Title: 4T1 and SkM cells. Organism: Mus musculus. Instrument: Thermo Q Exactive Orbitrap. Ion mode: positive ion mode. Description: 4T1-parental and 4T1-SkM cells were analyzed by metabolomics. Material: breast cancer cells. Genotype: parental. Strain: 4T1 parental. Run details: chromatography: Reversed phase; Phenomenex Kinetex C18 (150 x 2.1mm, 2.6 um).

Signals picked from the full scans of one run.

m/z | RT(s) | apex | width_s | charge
780.445 | 40 | 4.5e5 | 1 | -
784.438 | 40 | 4.4e5 | 1 | -
203.052 | 40 | 4.4e5 | 3 | -
504.628 | 40 | 4.4e5 | 1 | -
450.664 | 40 | 4.2e5 | 1 | -
692.549 | 40 | 4.1e5 | 1 | -
564.584 | 40 | 4.0e5 | 1 | -
544.616 | 40 | 3.8e5 | 1 | -
356.776 | 40 | 3.8e5 | 3 | -
378.729 | 40 | 3.8e5 | 1 | -
202.904 | 40 | 3.8e5 | 5 | -
562.587 | 40 | 3.8e5 | 1 | -
392.706 | 40 | 3.7e5 | 1 | -
688.555 | 40 | 3.7e5 | 1 | -
508.623 | 40 | 3.7e5 | 1 | -
472.693 | 40 | 3.7e5 | 2 | -
668.522 | 40 | 3.7e5 | 1 | -
444.673 | 40 | 3.5e5 | 1 | -
576.631 | 40 | 3.4e5 | 2 | -
634.590 | 40 | 2.9e5 | 2 | -
552.651 | 40 | 2.9e5 | 1 | -
550.654 | 40 | 2.9e5 | 2 | -
414.735 | 40 | 2.8e5 | 2 | -
530.652 | 40 | 2.7e5 | 2 | -
156.877 | 40 | 2.6e5 | 2 | -
570.640 | 40 | 2.5e5 | 2 | -
610.610 | 40 | 2.5e5 | 1 | -
474.691 | 40 | 2.4e5 | 2 | -
262.859 | 40 | 2.4e5 | 4 | -
492.696 | 40 | 2.4e5 | 2 | -
532.649 | 40 | 2.4e5 | 2 | -
179.933 | 40 | 2.4e5 | 2 | -
470.696 | 40 | 2.3e5 | 2 | -
608.613 | 40 | 2.3e5 | 1 | -
494.693 | 40 | 2.2e5 | 2 | -
706.525 | 40 | 2.2e5 | 1 | -
784.486 | 40 | 2.0e5 | 1 | -
668.569 | 40 | 1.9e5 | 1 | -
842.445 | 40 | 1.9e5 | 1 | -
670.565 | 40 | 1.8e5 | 1 | -
416.732 | 40 | 1.8e5 | 2 | -
448.714 | 40 | 1.7e5 | 1 | -
694.546 | 40 | 1.7e5 | 1 | -
590.608 | 40 | 1.6e5 | 2 | -
588.610 | 40 | 1.6e5 | 2 | -
169.058 | 40 | 1.6e5 | 2 | -
748.511 | 40 | 1.5e5 | 1 | -
178.009 | 40 | 1.4e5 | 3 | -
628.599 | 40 | 1.4e5 | 2 | -
452.709 | 40 | 1.4e5 | 2 | -
181.930 | 40 | 1.4e5 | 2 | -
648.567 | 40 | 1.3e5 | 1 | -
191.040 | 40 | 1.3e5 | 2 | -
666.570 | 40 | 1.2e5 | 1 | -
650.563 | 40 | 1.2e5 | 1 | -
264.014 | 40 | 1.1e5 | 2 | -
164.029 | 40 | 9.0e4 | 2 | -
696.588 | 40 | 8.2e4 | 2 | -
716.575 | 40 | 7.1e4 | 2 | -
320.818 | 40 | 4.1e5 | 2 | -
147.076 | 40 | 3.2e5 | 2 | -
276.836 | 40 | 2.7e5 | 3 | -
120.065 | 40 | 2.7e5 | 2 | -
214.006 | 40 | 1.7e5 | 2 | -
271.964 | 40 | 1.6e5 | 2 | -
694.592 | 40 | 1.3e5 | 1 | -
578.675 | 41 | 2.3e5 | 2 | -
574.681 | 41 | 1.7e5 | 2 | -
634.636 | 41 | 1.2e5 | 2 | -
84.057 | 41 | 1.0e5 | 1 | -
636.634 | 41 | 9.8e4 | 2 | -
592.652 | 41 | 8.1e4 | 2 | -
670.613 | 41 | 5.6e4 | 1 | -
148.114 | 41 | 4.4e5 | 2 | -
192.024 | 41 | 4.4e5 | 3 | -
518.720 | 41 | 4.3e5 | 3 | -
496.737 | 41 | 3.7e5 | 4 | -
576.678 | 41 | 3.3e5 | 3 | -
402.803 | 41 | 3.3e5 | 5 | -
516.722 | 41 | 3.1e5 | 3 | -
494.741 | 41 | 3.0e5 | 3 | -
458.764 | 41 | 2.8e5 | 4 | -
460.761 | 41 | 2.6e5 | 5 | -
170.042 | 41 | 2.3e5 | 3 | -
638.679 | 41 | 2.1e5 | 2 | -
358.821 | 41 | 2.0e5 | 4 | -
520.717 | 41 | 1.8e5 | 3 | -
498.735 | 41 | 1.8e5 | 4 | -
440.776 | 41 | 1.8e5 | 4 | -
333.965 | 41 | 1.1e5 | 2 | -
311.982 | 41 | 1.1e5 | 2 | -
147.117 | 41 | 1.1e5 | 1 | -
696.637 | 41 | 1.1e5 | 2 | -
534.694 | 41 | 8.9e4 | 3 | -
416.779 | 41 | 8.6e4 | 4 | -
418.777 | 41 | 8.4e4 | 4 | -
462.758 | 41 | 8.3e4 | 4 | -
391.923 | 41 | 6.5e4 | 1 | -
532.696 | 41 | 6.5e4 | 2 | -
288.860 | 41 | 6.4e4 | 3 | -
536.691 | 41 | 6.0e4 | 2 | -
129.102 | 41 | 6.0e4 | 2 | -
600.657 | 41 | 5.9e4 | 1 | -
476.735 | 41 | 5.6e4 | 4 | -
594.649 | 41 | 5.2e4 | 2 | -
297.967 | 41 | 4.8e4 | 1 | -
400.806 | 41 | 4.7e5 | 5 | -
344.844 | 41 | 4.6e5 | 4 | -
380.821 | 41 | 3.9e5 | 4 | -
498.782 | 41 | 3.6e5 | 3 | -
336.839 | 41 | 2.7e5 | 4 | -
578.723 | 41 | 2.2e5 | 3 | -
126.022 | 41 | 2.0e5 | 2 | -
580.720 | 41 | 2.0e5 | 3 | -
558.738 | 41 | 1.8e5 | 4 | -
144.952 | 41 | 1.8e5 | 6 | -
520.764 | 41 | 1.8e5 | 3 | -
556.741 | 41 | 1.6e5 | 4 | -
640.723 | 41 | 1.5e5 | 3 | -
114.066 | 41 | 1.3e5 | 71 | -
636.681 | 41 | 1.2e5 | 3 | -
338.836 | 41 | 1.1e5 | 3 | -
115.087 | 41 | 1.1e5 | 2 | -
290.001 | 41 | 1.1e5 | 2 | -
323.011 | 41 | 1.0e5 | 2 | -
112.062 | 41 | 9.7e4 | 2 | -
394.798 | 41 | 9.6e4 | 3 | -
582.717 | 41 | 8.9e4 | 2 | -
560.736 | 41 | 8.3e4 | 3 | -
662.705 | 41 | 7.9e4 | 3 | -
124.039 | 41 | 6.6e4 | 2 | -
478.779 | 41 | 6.0e4 | 3 | -
325.026 | 41 | 6.0e4 | 2 | -
722.661 | 41 | 5.9e4 | 2 | -
183.086 | 41 | 5.4e4 | 2 | -
484.787 | 41 | 5.1e4 | 3 | -
516.753 | 41 | 4.7e4 | 2 | -
602.701 | 41 | 3.3e4 | 2 | -
462.805 | 42 | 2.7e5 | 3 | -
442.820 | 42 | 1.6e5 | 3 | -
642.720 | 42 | 1.0e5 | 3 | -
618.741 | 42 | 9.3e4 | 3 | -
420.821 | 42 | 9.3e4 | 3 | -
724.705 | 42 | 9.2e4 | 3 | -
464.802 | 42 | 9.0e4 | 3 | -
102.066 | 42 | 7.0e4 | 5 | -
194.119 | 42 | 6.8e4 | 2 | -
514.756 | 42 | 6.6e4 | 3 | -
664.703 | 42 | 6.1e4 | 2 | -
426.827 | 42 | 5.1e4 | 2 | -
223.034 | 42 | 5.0e4 | 2 | -
536.737 | 42 | 4.2e4 | 2 | -
758.636 | 42 | 3.9e4 | 2 | -
500.779 | 42 | 2.1e5 | 4 | -
264.911 | 42 | 1.3e5 | 3 | -
256.898 | 42 | 1.1e5 | 3 | -
702.723 | 42 | 1.1e5 | 3 | -
742.742 | 42 | 1.1e5 | 2 | -
70.065 | 42 | 9.3e4 | 4 | -
160.920 | 42 | 7.2e4 | 4 | -
133.074 | 42 | 6.8e4 | 2 | -
786.706 | 42 | 6.3e4 | 2 | -
129.066 | 42 | 6.2e4 | 4 | -
154.059 | 42 | 5.9e4 | 1 | -
638.756 | 42 | 4.7e4 | 2 | -
310.113 | 42 | 4.5e4 | 2 | -
862.701 | 42 | 4.4e4 | 1 | -
138.054 | 42 | 3.5e4 | 2 | -
572.714 | 42 | 3.2e4 | 2 | -
122.060 | 42 | 3.2e4 | 12 | -
187.000 | 42 | 2.7e4 | 2 | -
440.824 | 42 | 4.5e5 | 3 | -
458.860 | 42 | 3.4e5 | 2 | -
560.782 | 42 | 3.0e5 | 3 | -
622.783 | 42 | 2.9e5 | 3 | -
600.801 | 42 | 2.9e5 | 3 | -
398.839 | 42 | 2.3e5 | 3 | -
244.896 | 42 | 1.9e5 | 4 | -
324.059 | 42 | 1.7e5 | 3 | -
194.096 | 42 | 1.4e5 | 6 | -
524.805 | 42 | 1.4e5 | 3 | -
300.862 | 42 | 1.4e5 | 4 | -
582.764 | 42 | 1.4e5 | 3 | -
436.878 | 42 | 1.3e5 | 2 | -
644.765 | 42 | 1.3e5 | 2 | -
578.819 | 42 | 1.2e5 | 3 | -
346.041 | 42 | 1.1e5 | 3 | -
253.008 | 42 | 1.0e5 | 3 | -
518.798 | 42 | 1.0e5 | 3 | -
764.723 | 42 | 9.7e4 | 2 | -
562.779 | 42 | 8.8e4 | 3 | -
164.092 | 42 | 8.6e4 | 3 | -
720.760 | 42 | 8.4e4 | 2 | -
680.741 | 42 | 8.1e4 | 2 | -
332.095 | 42 | 8.0e4 | 2 | -
376.858 | 42 | 7.8e4 | 2 | -
456.798 | 42 | 7.5e4 | 3 | -
620.739 | 42 | 7.2e4 | 3 | -
396.795 | 42 | 7.1e4 | 4 | -
496.816 | 42 | 7.1e4 | 2 | -
